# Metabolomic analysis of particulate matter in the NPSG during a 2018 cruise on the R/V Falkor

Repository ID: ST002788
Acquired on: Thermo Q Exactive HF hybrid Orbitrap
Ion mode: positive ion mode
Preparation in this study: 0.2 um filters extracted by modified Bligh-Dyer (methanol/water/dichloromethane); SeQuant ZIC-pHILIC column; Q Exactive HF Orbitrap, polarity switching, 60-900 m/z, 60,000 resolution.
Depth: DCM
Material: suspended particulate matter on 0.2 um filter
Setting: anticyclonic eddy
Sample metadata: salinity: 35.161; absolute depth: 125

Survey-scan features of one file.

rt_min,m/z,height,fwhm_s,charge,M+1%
2.81,278.196,5.8e4,15,-,-
2.81,278.211,5.6e4,9,-,-
2.81,244.118,5.3e4,9,-,-
2.84,295.152,7.3e4,12,-,-
2.84,478.301,6.5e4,15,-,-
2.84,263.081,6.4e4,15,-,-
2.84,454.265,6.1e4,26,-,-
2.84,107.050,6.0e4,15,-,-
2.85,452.249,7.2e4,39,-,-
2.85,354.212,6.4e4,5,-,-
2.87,359.206,5.9e4,15,-,-
2.87,73.532,5.7e4,7,-,-
2.87,321.211,5.4e4,20,-,-
2.90,142.123,1.6e5,48,-,-
2.90,420.223,6.4e4,6,-,-
2.93,103.956,8.9e4,187,-,-
2.93,411.989,7.7e4,66,-,-
2.93,205.122,6.8e4,18,-,-
2.93,317.160,5.9e4,34,-,-
2.93,288.217,5.8e4,14,-,-
2.93,165.102,5.3e4,5,-,-
2.93,90.055,5.1e4,7,-,-
2.97,252.109,1.9e5,20,-,-
2.97,182.077,5.9e4,12,-,-
2.97,383.205,5.7e4,19,-,-
2.97,278.212,5.6e4,11,-,-
2.97,143.107,5.5e4,30,-,-
2.97,338.181,4.7e4,4,-,-
2.97,97.102,4.6e4,6,-,-
2.99,87.056,6.3e4,15,-,-
3.00,237.911,1.5e5,24,-,-
3.00,363.221,7.2e4,66,-,-
3.00,265.143,6.1e4,16,-,-
3.00,281.174,5.3e4,10,-,-
3.02,147.984,9.6e4,70,-,-
3.02,354.940,6.2e4,13,-,-
3.05,247.166,6.4e4,32,-,-
3.06,228.131,5.7e4,36,-,-
3.08,385.221,6.2e4,38,-,-
3.08,161.132,5.9e4,36,-,-
3.08,173.100,5.7e4,9,-,-
3.08,221.154,5.4e4,7,-,-
3.09,288.217,6.6e4,9,-,-
3.14,278.196,8.1e4,44,-,-
3.14,113.071,7.8e4,65,-,-
3.14,338.181,6.7e4,5,-,-
3.14,249.154,5.8e4,10,-,-
3.14,71.050,5.5e4,4,-,-
3.14,355.174,5.4e4,7,-,-
3.14,379.216,5.4e4,12,-,-
3.14,227.092,5.3e4,9,-,-
3.15,93.045,2.9e5,23,-,-
3.15,270.134,2.3e5,39,-,-
3.15,116.071,2.2e5,24,-,-
3.15,125.079,1.1e5,22,-,-
3.15,98.069,1.0e5,483,-,-
3.15,214.107,5.8e4,16,-,-
3.15,218.103,5.8e4,8,-,-
3.17,111.067,5.9e4,9,-,-
3.17,127.112,5.9e4,15,-,-
3.18,301.126,7.0e4,14,-,-
3.18,105.045,6.0e4,15,-,-
3.18,128.107,5.8e4,10,-,-
3.20,154.080,1.4e5,16,-,-
3.20,336.238,7.2e4,66,-,-
3.20,235.132,6.5e4,55,-,-
3.21,172.091,1.4e5,15,-,-
3.21,119.069,6.8e4,47,-,-
3.21,205.122,6.1e4,15,-,-
3.21,278.211,5.4e4,5,-,-
3.21,140.143,5.0e4,6,-,-
3.23,294.155,7.5e4,31,-,-
3.23,237.112,6.9e4,63,-,-
3.23,391.284,6.6e4,5,-,-
3.23,394.207,6.4e4,14,-,-
3.23,313.045,6.1e4,11,-,-
3.23,259.154,6.0e4,19,-,-
3.25,124.039,2.8e5,17,-,-
3.25,230.175,7.0e4,16,-,-
3.25,365.237,7.0e4,19,-,-
3.25,265.143,6.8e4,6,-,-
3.25,362.253,6.5e4,40,-,-
3.25,339.180,5.5e4,7,-,-
3.26,75.100,6.7e4,76,-,-
3.28,214.065,1.6e5,26,-,-
3.28,464.286,7.2e4,105,-,-
3.28,143.082,7.1e4,11,-,-
3.28,362.181,6.6e4,13,-,-
3.28,295.152,6.2e4,36,-,-
3.28,119.090,6.1e4,35,-,-
3.28,426.270,5.3e4,7,-,-
3.31,112.051,1.2e5,37,-,-
3.31,163.075,1.1e5,455,-,-
3.31,315.143,6.3e4,26,-,-
3.31,476.285,5.9e4,11,-,-
3.31,173.117,5.9e4,30,-,-
3.31,243.207,5.9e4,39,-,-
3.31,278.211,5.6e4,9,-,-
3.31,393.232,5.5e4,11,-,-
3.32,194.067,7.4e4,9,-,-
